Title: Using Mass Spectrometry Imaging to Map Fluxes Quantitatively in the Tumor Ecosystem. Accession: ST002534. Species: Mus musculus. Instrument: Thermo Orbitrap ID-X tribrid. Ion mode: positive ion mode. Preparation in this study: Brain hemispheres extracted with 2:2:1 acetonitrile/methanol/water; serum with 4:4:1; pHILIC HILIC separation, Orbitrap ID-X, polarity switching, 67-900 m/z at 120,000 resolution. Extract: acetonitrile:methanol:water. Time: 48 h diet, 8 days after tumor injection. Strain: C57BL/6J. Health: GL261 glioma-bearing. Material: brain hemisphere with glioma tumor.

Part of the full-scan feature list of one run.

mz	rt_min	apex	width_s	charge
552.871	4.88	3.5e3	12	-
416.028	4.88	3.0e3	12	-
313.175	4.88	2.7e3	13	-
194.085	4.91	4.5e4	52	-
105.045	4.91	3.8e4	79	-
199.037	4.91	3.3e4	12	-
84.080	4.91	3.0e4	6	-
367.143	4.91	2.0e4	10	1
163.053	4.91	1.5e4	8	-
145.134	4.91	1.4e4	17	-
90.091	4.91	1.2e4	29	-
733.256	4.91	1.1e4	10	-
217.155	4.91	1.0e4	15	-
86.096	4.91	7.5e3	17	-
356.218	4.91	6.9e3	10	-
357.009	4.91	5.8e3	12	-
120.090	4.91	5.0e3	8	-
100.112	4.91	4.7e3	23	-
110.071	4.91	4.6e3	21	-
284.135	4.91	3.9e3	10	-
212.087	4.91	3.9e3	10	-
279.101	4.91	3.9e3	12	-
113.060	4.91	3.2e3	19	-
344.134	4.91	3.2e3	8	-
154.086	4.91	2.8e3	17	-
217.107	4.91	2.7e3	14	-
196.061	4.91	2.6e3	8	-
255.101	4.94	1.3e4	12	-
203.086	4.94	1.2e4	33	-
192.123	4.94	8.4e3	14	-
230.113	4.94	7.2e3	12	-
534.860	4.94	4.8e3	29	-
226.080	4.94	4.7e3	10	-
110.060	4.94	3.8e3	59	-
113.071	4.94	2.9e3	12	-
204.098	4.98	1.2e4	10	-
116.065	4.98	9.5e3	10	-
117.067	4.98	9.3e3	10	-
142.086	4.98	5.6e3	17	-
187.071	4.98	4.8e3	8	-
